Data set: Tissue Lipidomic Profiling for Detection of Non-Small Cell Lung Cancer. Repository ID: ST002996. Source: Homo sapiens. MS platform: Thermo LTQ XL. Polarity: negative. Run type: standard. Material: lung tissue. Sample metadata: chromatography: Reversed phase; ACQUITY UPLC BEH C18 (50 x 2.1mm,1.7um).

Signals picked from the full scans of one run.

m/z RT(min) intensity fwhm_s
291.0342 14.46 3.1e4 9
265.0550 14.48 5.7e4 57
539.1179 14.48 3.7e4 28
453.0872 14.50 5.1e4 13
436.0324 14.50 4.2e4 26
158.8852 14.50 4.0e4 27
742.5483 14.50 4.0e4 6
151.0392 14.50 3.6e4 18
429.9978 14.50 3.5e4 11
295.0258 14.51 4.1e4 20
262.7690 14.51 4.0e4 9
607.0458 14.51 3.1e4 15
204.0299 14.51 2.9e4 6
755.6555 14.53 5.8e4 15
631.6040 14.53 5.6e4 5
529.0348 14.53 5.3e4 19
819.1993 14.53 4.9e4 6
507.1124 14.53 4.1e4 20
752.2173 14.53 3.4e4 9
728.5341 14.53 3.2e4 11
310.0898 14.53 3.1e4 9
144.8968 14.53 2.6e4 20
280.9974 14.55 5.8e4 21
116.0341 14.55 5.1e4 42
307.9342 14.55 4.9e4 19
323.0600 14.55 4.4e4 38
167.9850 14.55 3.7e4 11
221.1545 14.55 3.4e4 16
606.1024 14.57 5.6e4 70
455.0614 14.57 5.2e4 31
478.0879 14.57 4.2e4 12
212.9105 14.57 4.0e4 29
558.9245 14.57 3.7e4 8
532.1779 14.57 3.2e4 8
136.0393 14.57 3.1e4 18
125.0232 14.57 2.8e4 9
178.0139 14.59 5.5e4 31
183.0667 14.59 4.6e4 12
113.0179 14.59 3.8e4 14
181.0855 14.59 3.7e4 11
721.2017 14.59 3.5e4 7
143.0240 14.59 3.2e4 7
177.0298 14.59 2.9e4 21
421.0157 14.61 5.6e4 48
234.9295 14.61 5.2e4 49
219.8783 14.61 5.1e4 15
155.0352 14.61 3.7e4 36
223.0622 14.61 3.7e4 22
720.2065 14.61 3.3e4 17
135.9699 14.61 3.1e4 7
193.0348 14.63 4.5e4 34
126.0185 14.63 4.1e4 5
353.2009 14.63 3.4e4 14
184.8891 14.65 5.8e4 62
164.0458 14.65 4.7e4 21
176.0458 14.65 4.3e4 20
249.0469 14.65 3.9e4 27
294.9531 14.65 3.9e4 14
517.9907 14.65 3.4e4 7
596.0728 14.65 3.3e4 5
118.0286 14.65 2.6e4 8
742.5485 14.67 5.8e4 9
305.9371 14.67 5.1e4 9
146.8975 14.67 4.2e4 36
851.6794 14.67 4.1e4 12
250.8475 14.67 3.6e4 8
421.0356 14.67 3.3e4 9
848.6962 14.69 5.1e4 5
132.0556 14.69 5.1e4 14
121.9429 14.69 4.8e4 29
216.0070 14.69 4.7e4 21
159.9782 14.69 4.4e4 30
139.0138 14.69 4.3e4 53
155.8861 14.69 4.2e4 29
469.0514 14.69 4.0e4 6
152.0636 14.69 3.6e4 31
186.1129 14.69 3.4e4 10
712.6439 14.71 4.5e4 13
436.0480 14.71 3.5e4 12
154.0137 14.73 5.2e4 16
739.6640 14.73 3.2e4 6
174.0011 14.73 2.8e4 14
499.1287 14.75 5.3e4 13
451.0194 14.75 4.5e4 8
757.6705 14.75 4.0e4 7
230.9315 14.75 3.8e4 21
417.1253 14.75 3.7e4 19
821.6702 14.77 5.2e4 6
164.0345 14.77 5.2e4 30
189.0300 14.77 4.9e4 69
186.8874 14.77 4.5e4 20
184.0786 14.77 4.3e4 24
255.9222 14.77 4.2e4 10
721.2003 14.77 4.1e4 7
183.0668 14.77 4.0e4 7
752.6775 14.77 3.9e4 5
140.0343 14.77 3.8e4 29
184.0619 14.77 2.7e4 22
752.2170 14.79 4.8e4 28
529.0336 14.79 4.4e4 13
292.9870 14.79 3.9e4 17
271.2282 14.79 3.5e4 8
204.0298 14.79 2.9e4 6
924.9802 14.81 5.3e4 21
318.0963 14.83 4.7e4 15
478.0878 14.83 4.5e4 38
225.0613 14.83 4.3e4 29
112.0028 14.83 3.6e4 33
307.1456 14.83 3.5e4 23
149.0235 14.83 3.5e4 14
250.9648 14.83 3.4e4 9
168.0195 14.83 3.1e4 8
196.0618 14.83 2.8e4 5
777.1612 14.85 5.2e4 24
381.2317 14.85 3.2e4 10
469.0502 14.85 3.0e4 8
649.0368 14.86 5.0e4 15
724.6837 14.86 5.0e4 6
472.1317 14.86 4.5e4 26
507.1122 14.86 4.2e4 16
363.0102 14.86 4.0e4 7
120.0191 14.86 3.3e4 13
448.0742 14.86 3.3e4 10
181.0978 14.86 2.6e4 7
429.9978 14.88 5.6e4 12
271.9574 14.88 4.4e4 5
159.0297 14.88 4.3e4 19
164.0459 14.88 4.1e4 8
416.0627 14.88 4.1e4 7
101.9795 14.88 4.0e4 64
163.0507 14.88 4.0e4 13
453.0881 14.88 3.8e4 8
423.0336 14.88 3.6e4 9
421.0157 14.90 4.7e4 16
265.9510 14.90 4.7e4 34
281.9912 14.90 4.4e4 15
255.9294 14.90 4.1e4 31
230.8996 14.90 3.7e4 10
939.7131 14.92 5.9e4 17
766.6935 14.92 5.3e4 7
160.8411 14.92 4.9e4 9
436.0324 14.92 4.8e4 9
194.9906 14.92 3.8e4 8
155.8861 14.92 3.7e4 10
181.0440 14.92 2.7e4 13
255.0724 14.94 5.5e4 64
280.9973 14.94 5.3e4 15
514.0645 14.94 5.3e4 48
163.0392 14.94 4.5e4 13
177.0187 14.94 4.4e4 20
143.0240 14.94 4.1e4 20
659.6359 14.94 3.9e4 19
571.0203 14.96 5.4e4 14
146.9602 14.96 5.4e4 36
246.8527 14.96 5.3e4 42
250.8472 14.96 4.5e4 35
534.9237 14.96 4.2e4 7
151.0388 14.96 3.7e4 7
308.9167 14.96 3.7e4 8
147.0554 14.96 3.2e4 12
209.0463 14.98 5.5e4 70
819.2015 14.98 4.6e4 7
203.0599 14.98 4.4e4 20
307.0674 14.98 4.1e4 9
229.9160 14.98 3.9e4 8
843.1596 14.98 3.7e4 9
139.0138 14.98 3.0e4 10
181.1392 15.00 5.8e4 7
419.0396 15.00 4.3e4 22
321.2108 15.00 4.2e4 15
168.0196 15.00 3.9e4 20
331.9732 15.00 3.7e4 15
221.1544 15.00 3.7e4 15
175.9588 15.00 3.3e4 8
596.0735 15.02 4.9e4 17
262.9787 15.02 4.4e4 13
340.2035 15.02 4.0e4 14
184.0510 15.02 3.3e4 12
112.9980 15.04 4.8e4 54
343.9261 15.04 4.5e4 26
186.1129 15.04 4.4e4 7
406.1215 15.04 4.2e4 8
407.1130 15.04 4.0e4 7
183.0306 15.06 4.3e4 10
364.8780 15.06 4.2e4 13
132.0556 15.06 3.9e4 12
232.9147 15.06 2.9e4 10
218.9821 15.08 5.7e4 65
120.0556 15.08 4.7e4 9
171.0663 15.08 4.5e4 116
193.0866 15.08 4.5e4 12
417.1262 15.08 4.4e4 8
279.0098 15.08 4.0e4 6
162.8383 15.08 3.4e4 15
520.9911 15.08 3.3e4 9
159.9782 15.10 4.5e4 15
742.5483 15.10 4.5e4 8
307.1456 15.10 4.0e4 15
344.1280 15.10 3.3e4 8
514.9889 15.10 3.3e4 9
144.9225 15.10 3.1e4 10
135.0189 15.12 5.6e4 68
818.6868 15.12 5.5e4 7
252.0389 15.12 5.4e4 44
493.0036 15.12 4.2e4 8
118.0287 15.12 3.2e4 13
146.8976 15.14 4.7e4 19
121.9428 15.14 4.4e4 34
343.9822 15.14 3.6e4 12
292.9872 15.14 2.7e4 15
607.0469 15.16 5.7e4 19
517.9903 15.16 5.0e4 24
134.8936 15.16 3.8e4 37
232.9307 15.17 5.0e4 33
210.9493 15.17 4.4e4 12
167.0349 15.17 3.9e4 13
192.0872 15.17 2.6e4 12
308.9167 15.19 5.6e4 21
136.8620 15.19 4.4e4 28
316.7396 15.19 4.2e4 8
362.9412 15.19 3.8e4 9
187.0615 15.19 3.5e4 32
136.0393 15.19 3.3e4 9
808.9918 15.21 5.7e4 22
126.0185 15.21 4.0e4 38
442.8947 15.21 3.7e4 12
140.8988 15.21 3.3e4 8
249.0468 15.23 5.5e4 56
752.7146 15.23 5.2e4 13
436.0320 15.23 4.6e4 6
775.1705 15.23 4.0e4 12
253.0933 15.23 2.9e4 7
452.9237 15.25 5.2e4 67
196.0441 15.25 5.2e4 34
193.0348 15.25 5.1e4 35
161.0348 15.25 4.7e4 36
108.0191 15.25 4.7e4 5
554.0886 15.25 4.6e4 13
150.0187 15.25 4.5e4 51
123.9009 15.25 4.0e4 23
146.9820 15.25 3.9e4 8
117.0545 15.25 3.8e4 11
539.1176 15.25 3.7e4 12
448.0738 15.25 3.7e4 13
453.0876 15.25 3.6e4 16
116.0340 15.25 3.1e4 7
534.9226 15.27 3.8e4 11
164.0458 15.29 4.0e4 13
455.0612 15.29 4.0e4 23
305.9519 15.29 3.8e4 9
116.9196 15.29 3.7e4 24
720.2067 15.29 3.6e4 21
507.1125 15.31 5.6e4 8
265.0550 15.31 4.3e4 23
149.0347 15.31 4.0e4 12
469.0515 15.31 3.8e4 6
243.1796 15.31 3.7e4 19
175.9588 15.31 3.0e4 9
530.1782 15.33 4.9e4 9
229.0813 15.33 4.5e4 23
139.0138 15.33 4.0e4 9
189.0298 15.33 3.9e4 15
136.0141 15.33 3.6e4 5
125.0233 15.33 3.4e4 7
118.0286 15.33 3.4e4 14
343.9259 15.35 5.4e4 20
472.0936 15.35 5.3e4 16
721.1998 15.35 5.0e4 14
191.9456 15.35 4.1e4 12
295.0257 15.37 5.5e4 15
115.0388 15.37 4.0e4 6
230.8997 15.37 3.4e4 7
112.0028 15.39 4.2e4 26
131.0702 15.39 3.3e4 7
184.0512 15.39 2.5e4 8
493.0590 15.41 4.0e4 6
167.0353 15.41 3.9e4 8
649.0369 15.41 3.4e4 11
195.0505 15.43 2.9e4 8
495.0006 15.45 5.8e4 18
140.0343 15.45 5.2e4 11
535.0424 15.45 4.5e4 13
203.0599 15.45 4.3e4 25
534.9239 15.45 4.2e4 13
463.0449 15.45 4.1e4 26
699.9160 15.45 3.1e4 15
130.0498 15.45 3.0e4 14
319.0229 15.47 5.6e4 50
172.0509 15.47 4.1e4 25
135.0440 15.47 3.1e4 11
155.0351 15.49 5.4e4 9
149.0445 15.49 5.4e4 43
207.9757 15.49 4.9e4 37
143.0241 15.49 4.3e4 22
279.9952 15.49 4.0e4 19
809.1717 15.49 3.9e4 16
307.9337 15.49 3.8e4 11
411.1261 15.51 5.6e4 57
129.0124 15.51 4.9e4 58
163.0506 15.51 4.4e4 15
469.0506 15.51 3.9e4 7
135.9699 15.51 2.5e4 8
151.0392 15.52 4.8e4 15
265.9511 15.52 4.8e4 13
532.1775 15.52 4.3e4 18
353.2008 15.52 3.9e4 21
224.8800 15.52 2.9e4 9
453.0878 15.55 5.6e4 11
163.8869 15.55 4.0e4 27
225.0615 15.55 4.0e4 8
139.0138 15.55 3.7e4 6
471.0269 15.55 3.6e4 13
157.8843 15.55 3.2e4 12
517.9905 15.56 5.6e4 14
136.0505 15.56 5.1e4 56
607.0468 15.56 4.7e4 20
183.0666 15.56 4.3e4 32
503.1630 15.56 3.6e4 14
230.8998 15.58 4.3e4 16
321.2109 15.58 4.2e4 21
174.8280 15.58 4.0e4 25
848.7333 15.58 3.7e4 6
472.1319 15.58 3.2e4 14
177.0187 15.58 2.7e4 8
752.2171 15.60 5.9e4 40
455.0615 15.60 4.8e4 23
924.9813 15.60 4.7e4 8
159.0659 15.60 4.6e4 41
132.0189 15.60 4.2e4 5
386.9044 15.60 2.7e4 11
136.0394 15.60 2.6e4 6
115.0388 15.62 5.4e4 16
111.0075 15.62 5.1e4 71
425.1421 15.62 4.8e4 15
191.9455 15.62 4.5e4 15
172.8890 15.62 4.0e4 14
168.9886 15.62 3.9e4 11
223.0619 15.62 3.0e4 8
252.0387 15.64 5.4e4 15
333.9383 15.64 4.4e4 22
451.0191 15.64 4.0e4 21
143.8979 15.64 4.0e4 25
118.0399 15.64 3.9e4 14
407.1132 15.64 3.8e4 26
184.0785 15.64 3.5e4 6
116.0340 15.64 2.9e4 8
152.0635 15.66 5.6e4 9
192.0872 15.66 5.3e4 22
439.0770 15.66 4.4e4 8
156.9801 15.66 3.6e4 14
130.9914 15.66 2.8e4 11
219.0523 15.68 5.5e4 68
472.0929 15.68 5.0e4 16
162.0301 15.68 4.3e4 14
232.9145 15.68 3.6e4 23
271.2285 15.68 3.5e4 9
539.1178 15.70 4.4e4 16
307.1455 15.70 4.3e4 20
439.0387 15.70 2.7e4 7
517.9905 15.72 5.6e4 20
123.0188 15.72 4.3e4 15
246.8525 15.72 4.1e4 44
163.0140 15.72 3.5e4 8
406.1218 15.72 3.3e4 8
775.1714 15.74 5.0e4 13
160.8854 15.74 4.9e4 22
126.0185 15.74 4.7e4 13
113.0178 15.74 4.2e4 11
337.2057 15.74 3.7e4 6
183.0304 15.74 3.4e4 9
742.5483 15.74 3.3e4 9
265.0875 15.76 4.4e4 13
104.9526 15.78 5.9e4 51
292.9871 15.78 5.4e4 11
649.0364 15.78 5.2e4 16
327.0715 15.78 5.0e4 47
348.9578 15.78 4.2e4 5
299.0991 15.78 3.7e4 7
167.0353 15.78 3.1e4 7
453.0874 15.80 5.7e4 6
164.0345 15.80 4.1e4 33
161.0349 15.80 3.7e4 6
462.0637 15.80 3.6e4 22
221.1546 15.80 3.3e4 10
255.9221 15.82 4.3e4 14
400.0923 15.82 4.0e4 8
125.0232 15.82 3.5e4 23
277.0698 15.84 5.1e4 10
288.8587 15.84 4.3e4 9
472.1315 15.84 4.2e4 13
181.0446 15.86 5.4e4 13
308.9165 15.86 5.1e4 22
203.0598 15.88 3.7e4 8
535.0428 15.89 4.5e4 12
183.0041 15.89 4.4e4 24
134.8936 15.89 4.0e4 22
103.9752 15.89 3.9e4 33
571.0199 15.91 5.3e4 15
216.0072 15.91 4.1e4 6
249.1150 15.91 4.1e4 12
